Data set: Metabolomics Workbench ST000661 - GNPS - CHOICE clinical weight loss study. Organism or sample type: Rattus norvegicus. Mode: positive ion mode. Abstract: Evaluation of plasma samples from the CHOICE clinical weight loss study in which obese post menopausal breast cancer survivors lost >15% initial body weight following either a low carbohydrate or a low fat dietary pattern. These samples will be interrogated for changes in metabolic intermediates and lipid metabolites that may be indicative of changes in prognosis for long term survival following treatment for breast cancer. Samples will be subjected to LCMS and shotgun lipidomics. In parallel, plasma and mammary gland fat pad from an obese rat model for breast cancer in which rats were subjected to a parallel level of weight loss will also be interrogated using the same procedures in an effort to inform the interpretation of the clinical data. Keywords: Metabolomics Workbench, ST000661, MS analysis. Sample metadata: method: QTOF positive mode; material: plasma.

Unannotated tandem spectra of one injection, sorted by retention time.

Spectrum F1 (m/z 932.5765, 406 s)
INTENSE: 375.1031, 932.5706 | MODERATE: 357.0672, 376.0959, 431.0890, 433.0858, 436.0882 | FAINT: 267.9956, 362.0602

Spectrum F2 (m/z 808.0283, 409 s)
INTENSE: 184.0735, 786.6039 | MODERATE: 125.0005, 166.0623, 502.3297, 506.3569, 524.3801, 603.5347, 787.6053, 787.6218 | FAINT: 184.8556, 184.8734, 520.3407, 524.3668

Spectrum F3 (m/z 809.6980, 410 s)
INTENSE: 184.0739 | MODERATE: 626.5250, 750.5176 | FAINT: 125.0010, 146.9825, 604.5319, 625.5225, 749.5110, 786.6187, 791.6503, 807.0647

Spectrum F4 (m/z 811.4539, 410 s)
INTENSE: 184.0739 | MODERATE: 125.0003, 185.0762, 809.0327 | FAINT: 86.0984, 166.0624, 524.3719, 525.3759, 808.0370

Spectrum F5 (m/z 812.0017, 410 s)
INTENSE: 184.0740, 185.0761 | MODERATE: 125.0004, 809.0334 | FAINT: 86.0985, 166.0629, 184.8556, 184.9696, 524.3718, 525.3743

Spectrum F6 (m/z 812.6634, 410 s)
INTENSE: 184.0738, 185.0765 | MODERATE: 125.0004, 186.0780, 810.0327 | FAINT: 86.0987, 525.3755

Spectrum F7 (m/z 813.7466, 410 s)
INTENSE: 184.0739, 185.0769 | MODERATE: 186.0783, 811.0347 | FAINT: 125.0000, 187.0814

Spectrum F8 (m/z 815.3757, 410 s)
INTENSE: 184.0736, 185.0770, 186.0762 | MODERATE: 125.0029, 187.0825, 526.3851, 813.6169 | FAINT: 813.6472

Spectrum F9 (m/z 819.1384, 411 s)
INTENSE: 184.0733, 810.6017 | MODERATE: 506.3691, 527.3347, 810.6371 | FAINT: 523.3498

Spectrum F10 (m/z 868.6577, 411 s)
INTENSE: 810.6038 | MODERATE: 184.0739, 868.6531 | FAINT: 584.3179

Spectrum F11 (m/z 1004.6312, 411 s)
INTENSE: 810.6054 | MODERATE: 184.0733, 1004.6351 | FAINT: 808.0338

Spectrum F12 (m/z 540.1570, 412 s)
INTENSE: 283.0490, 285.0472, 540.1637 | MODERATE: 147.0669, 208.0354, 265.0253, 281.0504, 282.0540, 284.0510, 328.9647, 330.9680, 345.0061, 507.1146, 523.1432

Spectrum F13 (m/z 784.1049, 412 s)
INTENSE: 184.0752

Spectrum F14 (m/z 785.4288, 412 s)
INTENSE: 184.0741 | FAINT: 125.0013, 185.0771, 524.3712

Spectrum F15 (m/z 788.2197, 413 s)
INTENSE: 184.0738 | MODERATE: 124.9998, 185.0767 | FAINT: 86.0976, 785.1119

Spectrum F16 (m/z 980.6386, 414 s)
INTENSE: 786.6052 | MODERATE: 184.0732, 980.6358 | FAINT: 789.6115

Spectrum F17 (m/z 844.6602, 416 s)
INTENSE: 786.6046 | MODERATE: 184.0739, 844.6548

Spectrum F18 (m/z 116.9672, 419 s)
INTENSE: 88.9383, 116.9696 | MODERATE: 54.9932, 55.0045, 90.9159, 98.9905 | FAINT: 71.9519

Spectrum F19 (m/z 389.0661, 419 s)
INTENSE: 116.9684, 195.0365 | MODERATE: 371.0565 | FAINT: 134.9782, 152.9904, 329.0102, 389.0654

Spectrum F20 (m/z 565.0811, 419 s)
INTENSE: 371.0566 | MODERATE: 195.0355, 311.0007, 329.0043 | FAINT: 116.9680, 268.9512, 329.0267, 353.0463

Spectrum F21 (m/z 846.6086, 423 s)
INTENSE: 184.0739, 836.6188, 846.6186 | MODERATE: 125.0008, 663.5361, 787.5342, 837.6221, 838.6287 | FAINT: 185.0742, 524.3787, 552.3384, 653.5517, 834.5980, 839.6312

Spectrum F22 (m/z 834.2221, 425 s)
INTENSE: 184.0742, 355.0728, 371.1027, 834.2202 | MODERATE: 281.0510, 297.0872, 341.0149, 429.0925, 445.1202, 812.6123, 812.6407, 814.6058 | FAINT: 223.0625, 445.1522

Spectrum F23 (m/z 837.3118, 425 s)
INTENSE: 184.0740 | FAINT: 86.0986, 125.0006, 185.0776, 833.9584, 834.9716

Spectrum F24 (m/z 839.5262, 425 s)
INTENSE: 184.0737, 185.0768 | MODERATE: 186.0787 | FAINT: 125.0003, 836.9620, 837.6178

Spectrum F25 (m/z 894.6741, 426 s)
INTENSE: 836.6204 | MODERATE: 184.0740, 894.6716 | FAINT: 675.5377, 799.5267, 837.4159, 858.6039

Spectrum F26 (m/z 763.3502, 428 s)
INTENSE: 184.0737 | MODERATE: 185.0765 | FAINT: 86.0978, 125.0001, 760.1880, 761.1942

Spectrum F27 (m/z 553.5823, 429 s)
INTENSE: 264.2696, 265.2731, 535.5300 | MODERATE: 282.2801, 283.2837, 517.5197 | FAINT: 252.2689, 253.2727, 505.5165, 534.5315

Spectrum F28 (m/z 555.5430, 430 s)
INTENSE: 264.2705, 265.2726, 537.5362, 555.5486 | MODERATE: 252.2780, 266.2766, 267.2785, 283.2857, 517.5189, 535.5414 | FAINT: 253.2693, 519.5251, 519.5348, 535.5228

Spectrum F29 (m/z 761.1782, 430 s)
INTENSE: 184.0730 | MODERATE: 185.0766, 221.0842, 223.0746, 281.0508, 355.0736, 356.0709, 371.1051, 372.1041, 430.0922 | FAINT: 124.9968, 282.0550, 341.0138, 429.0850

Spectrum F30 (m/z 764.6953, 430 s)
INTENSE: 184.0741, 185.0768 | MODERATE: 186.0780, 579.5360, 762.1857 | FAINT: 125.0004
